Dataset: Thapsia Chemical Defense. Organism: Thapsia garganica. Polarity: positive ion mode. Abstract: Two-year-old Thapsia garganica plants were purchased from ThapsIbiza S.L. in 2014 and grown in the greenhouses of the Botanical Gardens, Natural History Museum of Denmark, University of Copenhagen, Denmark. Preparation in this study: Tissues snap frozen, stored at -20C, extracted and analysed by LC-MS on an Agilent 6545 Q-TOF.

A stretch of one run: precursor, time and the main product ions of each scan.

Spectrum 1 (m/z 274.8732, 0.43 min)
116.893 999
116.968 51
122.925 140
165.995 113

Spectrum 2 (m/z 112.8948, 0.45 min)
43.017 386
50.876 999

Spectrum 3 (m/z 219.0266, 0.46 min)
55.578 197
113.117 719
131.300 999
204.204 208

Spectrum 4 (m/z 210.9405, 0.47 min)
50.038 312
120.944 999

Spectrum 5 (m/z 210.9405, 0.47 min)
59.942 999

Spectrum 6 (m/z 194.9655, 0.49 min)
188.130 999

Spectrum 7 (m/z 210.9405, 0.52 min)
61.027 999
63.029 155
78.972 91
79.692 75

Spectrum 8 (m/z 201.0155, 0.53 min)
86.643 999

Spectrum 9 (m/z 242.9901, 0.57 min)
45.052 999
59.067 428
72.082 987
150.049 154

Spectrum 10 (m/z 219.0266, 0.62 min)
40.960 999
40.986 49
75.024 505
75.054 22
94.981 314
95.011 28
95.052 12
116.032 171
126.969 443
127.015 34
169.792 12
172.973 211
172.990 79
185.084 34
214.995 175
219.028 69

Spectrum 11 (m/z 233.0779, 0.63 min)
56.057 656
56.942 999
56.979 59
146.082 814
150.091 566
150.122 21

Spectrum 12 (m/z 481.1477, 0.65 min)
78.956 368
183.117 993
183.143 127
183.222 27
187.238 80
198.964 210
209.056 281
231.951 133
238.159 205
259.143 19
261.018 223
278.146 613
284.131 230
297.062 999
297.131 41
394.795 60

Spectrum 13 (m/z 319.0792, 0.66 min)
73.028 95
115.954 60
141.933 19
143.950 51
150.054 75
159.946 120
196.059 43
205.951 15
231.075 154
232.108 25
233.139 100
259.119 358
275.893 29
276.016 37
277.130 999
277.212 35
277.317 13
282.333 15
284.114 585
284.176 14
284.299 35
288.940 32
301.135 22

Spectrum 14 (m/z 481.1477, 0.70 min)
172.938 187
173.132 960
173.157 233
173.200 68
222.974 522
223.041 30
224.958 331
226.941 577
234.263 151
303.119 235
322.789 63
326.095 999
326.144 111
349.952 334
430.051 305

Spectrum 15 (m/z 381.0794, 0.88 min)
88.074 662
88.108 34
98.974 999
99.010 27
99.025 38
115.887 52
118.039 782
118.078 49
131.085 399
131.143 38
144.866 98
147.046 408
152.041 610
152.057 131
159.009 420
159.048 31
159.078 19
279.338 95
286.932 124
345.713 993
345.768 94

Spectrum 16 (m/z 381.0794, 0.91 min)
81.070 556
81.116 44
145.100 34
163.036 999
163.086 52
163.110 243
195.064 454
195.096 30
234.156 148
243.016 153
253.096 161
273.080 290
273.161 37
280.090 44
300.099 519
300.134 52
300.176 17
302.912 94
381.079 934

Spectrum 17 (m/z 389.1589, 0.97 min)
40.961 20
40.972 6
103.014 7
123.935 7
140.066 17
177.055 76
185.020 39
203.031 34
215.025 6
224.009 10
227.017 195
237.030 8
246.019 9
257.939 9
258.144 42
268.038 15
269.118 41
313.043 33
315.995 13
324.028 11
328.237 6
335.057 6
386.876 6
386.994 12
389.159 999

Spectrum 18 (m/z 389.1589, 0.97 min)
40.960 286
107.085 297
107.106 37
135.045 261
141.013 250
157.063 43
163.037 74
177.052 384
185.013 373
185.061 33
185.084 37
186.890 315
186.960 55
199.080 76
209.082 190
215.972 239
227.015 999
227.048 163
227.073 47
227.124 365
227.163 141
227.180 79
230.868 31
235.081 200
258.057 242
317.087 102
318.108 279
327.144 270

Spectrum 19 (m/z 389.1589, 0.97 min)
43.924 124
56.965 363
57.004 42
57.018 10
67.054 291
67.077 13
70.038 363
98.975 420
99.015 14
124.953 253
124.975 32
145.028 999
145.090 53
152.960 228
184.072 363
184.103 79
184.126 43
227.077 185
257.917 52
259.257 27
263.023 32

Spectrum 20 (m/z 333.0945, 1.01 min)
40.960 496
40.970 96
43.019 650
56.965 318
69.031 149
71.048 662
83.049 999
83.083 86
84.044 997
84.073 63
84.089 45
97.065 514
105.067 475
128.998 112
175.147 579
235.060 681
235.115 47
287.096 165

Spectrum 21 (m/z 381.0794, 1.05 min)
40.979 6
160.073 7
177.055 26
203.089 11
217.810 6
219.120 14
229.122 21
232.010 32
317.168 11
337.143 6
345.171 37
379.140 5
381.079 999

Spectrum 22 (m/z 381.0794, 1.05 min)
40.035 148
83.083 459
113.017 216
127.075 135
147.042 392
185.146 76
201.008 999
201.085 40
201.122 11
222.006 280
225.103 251
227.984 479
228.063 16
236.984 32
255.072 63
311.145 385
317.174 239
378.069 48
379.184 142
381.083 151

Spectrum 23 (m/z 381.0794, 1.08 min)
144.040 8
145.050 37
177.050 29
181.999 12
201.134 5
217.046 9
219.173 37
219.204 5
221.067 27
304.200 5
345.002 12
345.179 26
356.706 9
378.930 5
379.095 8
379.231 11
379.369 11
381.078 999

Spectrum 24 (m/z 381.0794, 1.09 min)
40.059 89
91.055 241
136.932 822
145.025 257
145.062 142
148.046 999
148.104 93
148.124 43
156.050 174
203.146 259
211.072 483
217.121 610
217.187 55
219.063 368
228.993 485
237.990 588
249.994 324
258.988 174
260.981 276
304.363 232
331.153 89
345.170 169
363.137 301

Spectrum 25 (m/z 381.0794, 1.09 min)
40.963 189
57.069 975
69.033 159
97.026 951
97.070 71
109.099 200
113.938 553
117.034 999
117.070 45
117.085 60
154.018 924
154.062 83
159.104 89
185.112 48
185.975 694
186.044 34
207.026 204
219.999 203
241.024 530
241.085 30
241.134 37
260.030 576

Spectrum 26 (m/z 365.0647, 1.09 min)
185.040 10
186.017 10
203.051 31
203.193 7
264.014 31
276.010 6
305.965 35
324.053 21
345.108 11
347.007 13
347.737 8
362.664 10
365.063 999

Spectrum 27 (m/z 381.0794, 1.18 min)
91.036 217
91.053 682
91.101 40
111.988 161
117.032 219
145.029 809
145.058 81
172.060 239
189.042 189
191.983 349
192.855 73
201.008 534
201.969 356
229.123 378
275.338 272
293.148 999
293.182 142
293.229 47

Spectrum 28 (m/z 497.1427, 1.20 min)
110.034 843
186.221 274
200.199 23
231.136 211
257.030 220
382.094 455
413.160 480
479.492 96
497.138 999

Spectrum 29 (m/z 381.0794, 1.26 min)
85.027 134
119.084 999
119.134 24
144.043 811
144.099 64
152.885 155
189.126 384
189.154 74
191.985 591
194.995 620
195.021 55
197.131 498
206.224 121
215.108 844
215.146 75
261.069 170
325.206 129
363.201 255
363.252 34

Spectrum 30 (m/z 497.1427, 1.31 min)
45.955 13
119.055 8
120.079 15
125.062 21
131.047 117
131.110 6
198.107 10
215.100 15
230.128 12
231.282 48
249.071 29
298.264 8
326.687 23
335.145 35
355.369 21
419.773 55
453.134 25
461.158 27
479.760 38
494.476 44
495.564 42
497.143 999

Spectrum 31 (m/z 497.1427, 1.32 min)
161.131 14
173.010 8
177.053 7
201.163 7
226.128 7
295.100 6
334.140 14
400.095 7
413.176 9
479.190 12
497.142 999

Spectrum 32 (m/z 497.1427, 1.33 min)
97.027 221
143.070 175
157.121 118
179.050 118
186.219 303
190.063 24
209.117 161
215.998 38
235.097 46
239.049 206
242.299 24
243.091 84
257.090 153
327.378 24
335.108 133
350.101 40
373.231 81
384.174 41
397.101 83
410.113 106
415.029 85
425.248 48
453.200 266
453.914 75
456.538 25
459.215 138
479.209 312
497.140 999

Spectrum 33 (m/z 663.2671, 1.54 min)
122.059 260
136.075 230
216.126 132
255.077 166
266.070 103
267.076 403
297.088 277
315.096 172
360.135 106
362.147 134
371.146 102
388.130 999
390.142 145
402.148 97
404.121 106
405.131 122
408.156 211
418.139 380
420.154 553
438.165 167
442.137 111
450.167 194
468.175 215
541.206 365
559.219 486
560.217 98
591.247 141
663.263 465

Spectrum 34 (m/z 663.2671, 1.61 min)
97.064 232
136.078 238
181.122 229
241.060 188
243.076 458
255.076 243
257.094 249
283.072 171
299.064 183
302.091 211
303.098 234
313.083 288
315.097 999
340.163 178
372.148 232
378.144 261
406.141 594
434.169 307
438.168 357
468.177 252
474.177 244
475.232 247
541.201 265
556.188 238
561.220 243
577.226 179
621.244 609
663.267 320

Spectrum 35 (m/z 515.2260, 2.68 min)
83.010 155
111.004 54
111.041 566
111.093 17
157.101 128
179.083 430
180.086 20
239.104 61
240.105 11
249.088 581
250.093 33
267.099 233
267.135 120
327.157 999
327.246 31
328.158 32
337.138 16
355.152 152
415.172 53
515.226 44

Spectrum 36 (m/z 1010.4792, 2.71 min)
111.042 42
179.084 28
245.117 12
249.088 13
250.091 43
267.133 51
268.099 12
327.155 166
328.161 27
355.149 107
415.175 58
416.173 20
451.394 11
515.226 286
516.229 297
517.169 11
517.240 999
517.350 24
517.379 12
517.569 11
518.007 11
518.030 12
518.246 216
518.907 11
559.271 15
703.879 20
814.162 15
1010.479 323

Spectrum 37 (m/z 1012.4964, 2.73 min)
111.041 26
179.083 24
249.089 27
267.099 16
267.135 13
327.157 146
328.160 89
355.152 50
356.156 25
415.173 35
416.175 16
517.241 954
518.245 999
519.247 21
1012.497 340

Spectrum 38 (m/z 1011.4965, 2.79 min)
83.010 32
111.004 22
111.041 171
157.101 25
179.082 135
239.105 26
249.089 173
267.099 107
267.135 83
327.157 999
328.161 24
355.152 238
415.173 92
517.242 936
518.244 37

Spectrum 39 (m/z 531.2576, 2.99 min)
83.010 94
111.005 74
125.057 517
125.114 17
157.100 94
179.083 271
180.087 13
239.103 54
249.089 480
249.169 11
250.093 21
267.100 186
281.152 174
341.173 999
341.265 28
342.174 48
351.157 11
369.166 151
429.188 61
430.190 16
531.255 135

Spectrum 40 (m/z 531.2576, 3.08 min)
83.010 147
83.049 40
111.006 89
111.040 31
125.057 650
142.076 19
157.099 56
179.083 571
179.135 19
239.104 108
249.088 603
249.147 13
250.089 82
267.099 187
281.151 332
327.155 172
341.172 999
341.265 22
341.975 13
342.173 22
352.155 26
355.180 22
369.168 78
377.051 33
387.142 22
429.188 84
513.056 28
531.253 232

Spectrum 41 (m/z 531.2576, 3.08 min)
83.011 144
111.004 88
111.040 47
125.057 762
125.103 21
142.075 20
147.117 49
157.101 436
157.167 16
157.963 15
179.082 379
179.223 16
186.218 58
219.123 23
239.106 51
249.089 999
249.157 15
249.174 17
249.234 23
250.234 19
267.099 86
277.108 56
281.152 68
341.170 222
355.148 42
369.167 171
428.350 28
446.510 29

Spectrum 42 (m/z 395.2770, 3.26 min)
71.047 587
71.093 39
71.879 27
84.959 225
91.052 543
91.078 42
115.095 241
122.967 986
138.939 999
139.000 116
165.057 297
200.017 173
390.673 166

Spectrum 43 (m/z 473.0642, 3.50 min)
56.964 487
57.003 23
112.028 15
114.952 197
129.004 23
130.983 464
131.027 15
136.928 17
140.011 14
188.971 437
194.092 18
205.001 316
205.041 15
206.006 15
206.982 55
246.959 77
262.989 627
263.070 14
263.988 45
279.021 999
279.102 21
279.208 13
280.023 13
305.157 31
378.962 43
409.047 25
411.031 35
427.059 71

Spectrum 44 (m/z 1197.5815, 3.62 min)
111.005 11
111.041 13
189.090 10
195.078 34
309.152 18
347.151 13
369.130 43
371.147 107
387.142 16
431.172 11
441.225 11
469.185 37
485.215 82
545.232 61
585.265 118
586.265 18
645.231 21
645.288 999
645.412 23
645.450 11
646.290 59

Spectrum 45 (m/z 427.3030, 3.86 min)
95.082 71
96.087 681
98.068 815
98.093 82
109.063 223
122.977 999
123.017 82
123.036 106
173.132 342
181.020 273
181.035 113
211.063 46
243.117 149
259.143 56
277.143 275
285.058 931
285.110 64
307.155 735
427.298 811

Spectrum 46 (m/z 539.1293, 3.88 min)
73.045 38
113.095 23
177.114 18
207.030 98
218.090 39
223.063 663
223.120 20
223.139 19
224.067 40
225.043 125
259.091 26
265.015 18
266.999 57
277.101 36
281.050 999
281.133 32
281.155 20
282.051 119
297.082 72
299.059 72
355.070 982
355.163 25
356.065 73
371.100 276
372.100 46
429.086 31
447.093 33
521.119 21

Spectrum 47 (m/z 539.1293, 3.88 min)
73.046 70
206.995 19
207.031 178
219.086 36
223.063 682
223.133 13
224.061 19
224.199 15
225.040 110
239.073 33
248.990 27
266.997 88
278.112 23
281.051 999
281.136 26
281.748 20
281.956 27
282.053 47
297.081 31
341.016 42
355.069 806
356.073 64
364.937 17
371.102 34
393.151 15
400.985 25
429.087 48
430.084 18

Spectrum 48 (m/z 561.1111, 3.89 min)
55.052 159
55.085 8
71.084 188
98.976 133
99.000 15
157.098 105
224.066 28
267.098 273
267.161 11
284.051 68
327.197 55
329.200 9
362.847 12
515.325 36
543.089 218
561.108 999

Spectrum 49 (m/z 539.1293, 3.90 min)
73.046 26
89.059 97
115.102 72
133.084 20
139.006 34
159.063 17
161.094 65
207.031 115
209.009 35
223.063 461
224.070 46
225.040 17
266.998 90
268.978 55
275.122 42
281.051 585
281.136 12
282.054 29
325.164 24
341.016 36
355.070 999
355.167 25
355.187 12
355.324 24
371.101 101
403.918 32
429.091 24
457.220 39

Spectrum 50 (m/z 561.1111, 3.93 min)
98.975 313
122.094 7
150.951 15
205.035 18
209.027 77
267.994 40
268.994 50
271.152 20
283.048 315
284.048 39
284.067 10
287.324 11
358.067 138
359.061 317
359.164 10
371.435 34
515.316 123
515.388 19
543.106 48
544.099 46
557.725 40
561.110 999

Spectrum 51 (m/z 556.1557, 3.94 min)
73.047 48
207.031 69
209.011 10
223.063 224
225.042 71
266.999 60
281.051 268
282.050 14
297.079 39
341.016 20
355.070 999
355.163 25
356.071 98
371.101 117
429.087 78
503.109 22
